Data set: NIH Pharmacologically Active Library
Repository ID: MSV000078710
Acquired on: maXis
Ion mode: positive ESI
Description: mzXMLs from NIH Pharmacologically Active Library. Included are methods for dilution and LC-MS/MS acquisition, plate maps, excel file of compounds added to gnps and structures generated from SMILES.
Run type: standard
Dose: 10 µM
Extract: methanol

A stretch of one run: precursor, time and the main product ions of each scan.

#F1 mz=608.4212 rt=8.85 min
94.068 <3.1>
116.076 <2.9>
136.111 <3.3>
147.069 <3.1>
149.041 <4.3>
207.028 <3.4>
239.102 <3.9>
265.016 <3.4>
266.999 <2.9>
278.980 <3.3>
281.052 <3.9>
282.051 <3.9>
285.012 <4.3>
341.752 <3.1>
345.967 <4.6>
355.067 <3.9>
559.509 <3.2>
566.816 <3.0>
604.458 <4.4>
605.396 <3.6>
606.399 <5.4>
608.420 <100.0>

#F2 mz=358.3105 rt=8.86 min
49.902 <9.4>
94.066 <8.9>
97.068 <8.7>
131.977 <8.1>
161.129 <7.4>
174.086 <7.4>
189.144 <7.4>
196.112 <7.4>
224.168 <9.2>
232.170 <11.2>
244.178 <10.4>
245.175 <7.4>
254.749 <8.1>
286.722 <7.6>
312.180 <8.0>
326.362 <9.7>
327.261 <8.3>
328.258 <13.8>
342.276 <28.0>
343.282 <21.6>
345.309 <7.6>
358.307 <100.0>

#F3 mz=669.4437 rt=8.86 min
105.072 <10.1>
129.992 <8.9>
158.963 <10.8>
172.067 <9.6>
195.080 <8.7>
199.163 <10.1>
210.196 <8.7>
212.146 <11.0>
226.972 <12.4>
265.964 <10.8>
283.267 <13.1>
352.185 <8.7>
362.168 <10.5>
417.346 <8.9>
510.375 <8.7>
602.102 <9.8>
602.561 <8.7>
634.406 <8.9>
652.013 <11.5>
662.130 <10.1>
667.786 <9.8>
669.441 <100.0>

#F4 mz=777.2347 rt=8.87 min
114.092 <19.8>
192.181 <33.8>
193.002 <20.2>
220.270 <23.9>
223.064 <54.1>
225.044 <40.1>
226.040 <24.6>
266.995 <44.5>
268.988 <21.0>
281.056 <62.9>
282.056 <36.0>
285.003 <45.9>
299.064 <30.5>
342.022 <21.0>
355.070 <100.0>
356.070 <23.5>
357.066 <46.3>
361.031 <26.8>
373.071 <23.5>
415.030 <21.7>
429.077 <25.7>
431.087 <22.1>

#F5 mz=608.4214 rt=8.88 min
147.061 <1.4>
149.044 <1.0>
167.051 <1.3>
175.117 <1.1>
239.090 <3.3>
250.968 <1.0>
267.001 <1.9>
281.048 <1.1>
285.010 <1.6>
299.059 <2.2>
300.050 <0.9>
329.125 <0.9>
355.066 <2.6>
356.067 <1.7>
415.023 <1.4>
454.739 <0.9>
467.178 <0.9>
516.300 <0.9>
549.642 <1.1>
604.548 <0.9>
605.401 <2.1>
608.417 <100.0>

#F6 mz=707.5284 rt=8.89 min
95.998 <4.4>
107.070 <10.1>
121.087 <7.3>
122.095 <100.0>
123.096 <14.5>
362.191 <7.7>
418.247 <12.5>
419.247 <6.2>
474.230 <4.4>
474.310 <21.4>
475.314 <7.6>
530.369 <16.6>
530.418 <6.0>
531.385 <5.5>
586.442 <9.6>
587.451 <5.5>
609.410 <4.9>
669.431 <14.3>
670.440 <6.8>
687.442 <5.3>
705.458 <5.3>
705.498 <7.3>

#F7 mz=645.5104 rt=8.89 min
122.092 <4.5>
158.976 <4.9>
323.907 <4.6>
329.188 <6.2>
347.171 <4.7>
386.228 <4.6>
416.756 <4.9>
423.192 <4.6>
438.290 <6.9>
474.304 <6.2>
479.270 <11.3>
480.271 <7.2>
530.366 <11.6>
535.326 <11.7>
536.344 <5.2>
546.297 <4.7>
570.712 <4.6>
586.439 <5.1>
591.400 <6.6>
608.285 <5.3>
608.419 <100.0>
609.424 <20.0>

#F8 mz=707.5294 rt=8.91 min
107.071 <10.5>
122.095 <100.0>
123.095 <6.9>
418.246 <7.7>
418.294 <5.4>
419.258 <5.3>
474.310 <20.1>
475.308 <9.5>
530.375 <16.0>
531.375 <7.5>
586.436 <10.6>
587.436 <7.4>
669.439 <11.7>
691.702 <4.9>
705.511 <5.6>

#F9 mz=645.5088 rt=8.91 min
233.194 <4.3>
254.149 <4.0>
265.954 <4.0>
351.423 <4.5>
386.170 <4.0>
391.303 <4.1>
418.243 <5.1>
474.317 <8.9>
530.378 <4.5>
535.331 <11.2>
536.331 <10.5>
555.908 <4.7>
556.481 <4.3>
591.392 <7.2>
608.418 <100.0>
608.722 <4.0>
609.422 <25.0>
626.435 <4.4>
643.408 <7.5>
643.835 <4.3>
645.499 <9.2>

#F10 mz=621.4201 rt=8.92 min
90.974 <10.9>
102.064 <10.2>
137.111 <10.2>
209.977 <10.4>
233.924 <10.0>
266.142 <8.7>
281.031 <9.8>
315.058 <22.4>
316.046 <9.8>
317.048 <25.2>
318.059 <8.7>
320.039 <8.7>
333.066 <16.6>
335.064 <16.4>
399.133 <10.9>
403.251 <10.2>
515.495 <9.4>
521.216 <13.9>
522.337 <11.3>
619.404 <13.4>
619.511 <9.8>
621.415 <100.0>

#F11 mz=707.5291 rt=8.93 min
107.072 <9.4>
115.077 <10.4>
118.993 <5.8>
122.070 <5.8>
122.096 <100.0>
123.096 <10.8>
307.127 <5.5>
362.182 <7.0>
418.249 <10.4>
419.247 <10.2>
474.311 <24.7>
475.312 <7.8>
530.372 <32.6>
531.380 <16.5>
571.397 <5.6>
586.433 <6.2>
587.439 <6.9>
669.439 <17.5>
670.426 <7.7>
705.305 <5.5>
705.483 <6.3>
705.505 <5.7>

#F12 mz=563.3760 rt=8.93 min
90.976 <36.3>
109.097 <12.7>
148.017 <14.0>
158.961 <13.0>
187.805 <13.7>
214.191 <14.7>
226.951 <13.7>
228.152 <16.4>
239.024 <13.4>
266.922 <16.1>
282.270 <16.1>
299.293 <15.1>
331.132 <13.0>
414.289 <17.5>
491.320 <14.4>
508.290 <15.1>
521.372 <24.3>
544.280 <14.7>
560.333 <13.4>
561.286 <18.2>
561.399 <54.1>
563.374 <100.0>

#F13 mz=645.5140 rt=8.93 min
133.092 <4.9>
291.127 <4.9>
349.248 <5.2>
362.679 <4.7>
418.264 <7.4>
418.794 <5.3>
423.210 <6.5>
474.303 <6.5>
479.264 <5.0>
494.161 <5.1>
535.332 <16.9>
536.332 <7.0>
545.362 <6.2>
582.263 <4.7>
593.338 <6.9>
608.416 <100.0>
608.512 <5.4>
609.422 <9.8>
641.950 <4.8>
642.341 <5.0>
643.426 <5.5>
643.556 <7.7>

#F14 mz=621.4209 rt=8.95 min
107.085 <11.6>
109.880 <13.2>
146.096 <11.1>
197.000 <12.0>
237.108 <13.9>
243.028 <13.4>
243.942 <11.3>
267.192 <10.9>
316.064 <10.9>
333.065 <17.1>
335.079 <16.7>
423.287 <10.7>
430.289 <15.3>
514.425 <10.7>
521.227 <13.2>
522.214 <13.9>
523.214 <14.1>
618.434 <13.7>
618.573 <11.8>
619.398 <18.8>
619.899 <12.7>
621.413 <100.0>

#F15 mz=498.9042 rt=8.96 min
109.099 <41.4>
124.084 <44.1>
125.066 <46.9>
135.033 <40.6>
147.117 <54.1>
150.109 <45.9>
158.962 <89.2>
167.995 <42.3>
173.089 <43.2>
175.148 <40.6>
180.114 <45.0>
217.196 <42.3>
232.177 <45.9>
241.145 <40.6>
252.872 <46.9>
318.147 <39.6>
361.255 <43.2>
395.297 <44.1>
496.419 <59.5>
496.823 <44.1>
497.325 <100.0>
497.365 <39.6>

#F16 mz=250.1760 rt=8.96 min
106.066 <34.6>
106.103 <6.5>
120.077 <36.5>
122.839 <36.5>
158.089 <28.0>
163.136 <11.2>
181.098 <28.0>
192.084 <47.7>
193.145 <32.7>
222.116 <100.0>
223.119 <49.5>
233.106 <38.3>
234.119 <34.6>
247.113 <44.8>
248.143 <28.0>
248.234 <25.2>

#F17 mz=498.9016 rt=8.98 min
85.996 <34.0>
90.976 <34.7>
121.104 <30.7>
129.979 <30.7>
131.091 <30.0>
158.963 <100.0>
184.887 <26.7>
194.205 <31.3>
199.132 <27.3>
203.183 <53.3>
215.186 <40.7>
216.139 <28.0>
226.952 <44.7>
233.149 <35.3>
346.875 <31.3>
370.269 <28.7>
393.049 <32.0>
429.377 <30.7>
455.318 <48.7>
459.291 <30.0>
496.342 <30.7>
497.380 <47.3>

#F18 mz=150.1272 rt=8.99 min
94.066 <19.2>
99.932 <44.2>
106.065 <40.4>
111.995 <14.4>
117.058 <46.1>
120.081 <100.0>
121.084 <41.4>
122.090 <33.6>
125.882 <36.5>
126.875 <11.5>
132.077 <36.5>
134.095 <58.6>
135.100 <49.0>
136.027 <20.2>

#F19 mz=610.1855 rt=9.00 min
129.990 <20.9>
147.065 <38.4>
149.044 <69.0>
221.081 <48.8>
222.082 <24.4>
239.094 <32.8>
266.997 <31.2>
281.049 <33.0>
282.053 <20.6>
283.033 <18.0>
285.010 <65.2>
286.006 <24.8>
299.060 <49.9>
300.063 <24.0>
355.069 <100.0>
356.069 <22.6>
357.066 <29.0>
400.984 <21.5>
415.030 <22.6>
416.045 <18.4>
607.403 <19.5>
608.418 <50.1>

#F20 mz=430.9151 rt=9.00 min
95.093 <32.6>
102.860 <27.8>
114.124 <27.1>
123.037 <31.2>
124.117 <45.1>
144.165 <27.1>
158.961 <100.0>
159.117 <31.9>
185.109 <28.5>
187.066 <29.9>
203.183 <34.0>
226.950 <34.0>
246.181 <27.8>
256.225 <29.9>
310.276 <36.8>
327.301 <30.6>
368.154 <34.0>
370.261 <33.3>
395.178 <27.8>
414.233 <28.5>
429.323 <89.6>
429.398 <27.8>

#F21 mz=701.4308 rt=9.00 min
95.086 <26.1>
158.963 <67.0>
222.129 <26.1>
226.950 <86.2>
244.135 <28.7>
339.218 <30.3>
350.167 <27.1>
383.136 <35.1>
439.192 <31.4>
460.696 <32.4>
589.307 <97.9>
589.397 <29.2>
590.311 <41.5>
617.425 <28.2>
619.068 <28.2>
629.348 <47.3>
644.356 <79.8>
645.364 <100.0>
646.367 <47.9>
698.481 <26.6>
699.013 <27.1>
699.397 <36.2>

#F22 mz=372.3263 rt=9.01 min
106.062 <8.2>
150.091 <9.9>
165.133 <10.3>
172.103 <10.7>
225.051 <9.9>
231.829 <9.9>
244.166 <12.2>
245.171 <18.0>
246.182 <9.2>
257.207 <11.7>
258.182 <10.5>
261.133 <10.1>
283.252 <8.6>
301.245 <8.8>
316.240 <9.2>
322.054 <8.8>
328.154 <10.3>
342.289 <8.4>
356.295 <42.8>
357.296 <15.5>
358.303 <9.0>
372.325 <100.0>

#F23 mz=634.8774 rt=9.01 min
90.972 <39.8>
122.101 <36.3>
123.095 <39.8>
123.117 <41.6>
158.959 <100.0>
161.132 <34.5>
169.015 <34.5>
220.033 <49.6>
225.894 <42.5>
226.948 <100.0>
247.207 <73.4>
252.910 <38.9>
294.929 <46.0>
367.196 <37.2>
382.194 <34.5>
457.348 <39.8>
475.279 <35.4>
497.418 <35.4>
559.489 <38.1>
597.524 <48.7>
631.478 <37.2>
632.390 <36.3>

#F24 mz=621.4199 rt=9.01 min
129.987 <21.9>
136.117 <19.4>
149.089 <17.8>
149.836 <20.7>
164.104 <18.6>
166.168 <21.9>
176.140 <20.3>
184.881 <20.3>
242.969 <19.4>
288.707 <24.4>
320.869 <19.0>
387.222 <20.7>
511.274 <22.3>
531.346 <20.7>
578.475 <18.6>
579.456 <23.1>
582.474 <18.2>
584.416 <20.7>
604.379 <19.8>
618.429 <24.0>
619.408 <49.2>
621.414 <100.0>

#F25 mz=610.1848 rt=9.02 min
147.064 <59.5>
149.045 <65.6>
207.032 <23.8>
221.083 <48.9>
239.094 <38.6>
266.999 <100.0>
268.000 <37.4>
268.989 <23.8>
281.050 <67.8>
282.051 <27.8>
285.007 <75.0>
299.059 <71.2>
344.981 <25.6>
355.065 <45.5>
356.066 <49.6>
357.064 <32.9>
358.080 <22.6>
400.983 <52.8>
401.982 <32.4>
402.973 <24.3>
419.988 <23.6>
608.425 <28.5>

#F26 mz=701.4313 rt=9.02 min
129.986 <17.5>
158.962 <22.6>
187.072 <23.0>
226.950 <44.5>
228.149 <17.5>
275.111 <23.7>
276.105 <17.5>
362.917 <17.5>
383.128 <35.8>
434.275 <19.0>
439.204 <25.9>
497.291 <26.3>
547.363 <21.2>
587.298 <17.5>
589.303 <67.1>
590.306 <28.1>
602.301 <28.5>
629.324 <20.8>
644.358 <56.2>
645.363 <100.0>
646.376 <55.9>
699.499 <21.2>

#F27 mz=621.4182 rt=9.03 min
109.103 <16.9>
121.061 <18.3>
166.086 <16.6>
213.944 <19.3>
242.920 <15.9>
271.163 <15.9>
309.278 <16.6>
331.133 <15.6>
375.234 <15.0>
379.972 <15.3>
444.505 <18.9>
455.212 <16.3>
487.335 <14.3>
510.278 <19.6>
512.266 <15.0>
526.778 <17.3>
551.436 <16.9>
616.012 <15.6>
618.574 <15.6>
618.907 <15.6>
619.398 <24.9>
621.414 <100.0>

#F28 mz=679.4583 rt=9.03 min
57.961 <29.7>
122.101 <36.6>
132.987 <37.9>
158.954 <33.8>
176.979 <30.4>
242.917 <33.1>
252.119 <30.4>
252.872 <29.7>
327.290 <31.0>
383.147 <66.2>
447.287 <49.0>
495.259 <88.3>
511.257 <33.8>
551.338 <37.2>
552.341 <32.4>
579.385 <29.7>
607.388 <68.3>
638.529 <30.4>
654.546 <31.7>
663.452 <31.7>
676.458 <31.7>
677.448 <100.0>

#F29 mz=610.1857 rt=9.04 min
147.066 <23.4>
149.041 <23.1>
149.067 <30.1>
163.040 <18.6>
167.055 <25.6>
221.084 <54.8>
222.082 <27.2>
226.945 <27.2>
239.095 <70.5>
266.999 <62.8>
268.997 <28.5>
281.047 <61.9>
283.040 <36.2>
285.009 <100.0>
299.062 <48.7>
326.964 <26.3>
355.067 <83.0>
356.072 <38.8>
400.989 <56.7>
401.994 <26.9>
403.980 <29.8>
607.408 <33.3>

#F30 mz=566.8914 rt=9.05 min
90.980 <36.9>
122.101 <35.4>
149.131 <42.3>
158.961 <100.0>
197.168 <35.4>
222.954 <47.7>
226.949 <55.4>
229.067 <35.4>
244.897 <36.2>
269.206 <36.2>
382.825 <38.5>
426.352 <36.9>
445.340 <35.4>
457.349 <39.2>
465.238 <36.2>
520.847 <46.9>
533.358 <41.5>
545.362 <36.2>
548.057 <35.4>
563.366 <66.9>
564.382 <79.2>
564.619 <38.5>
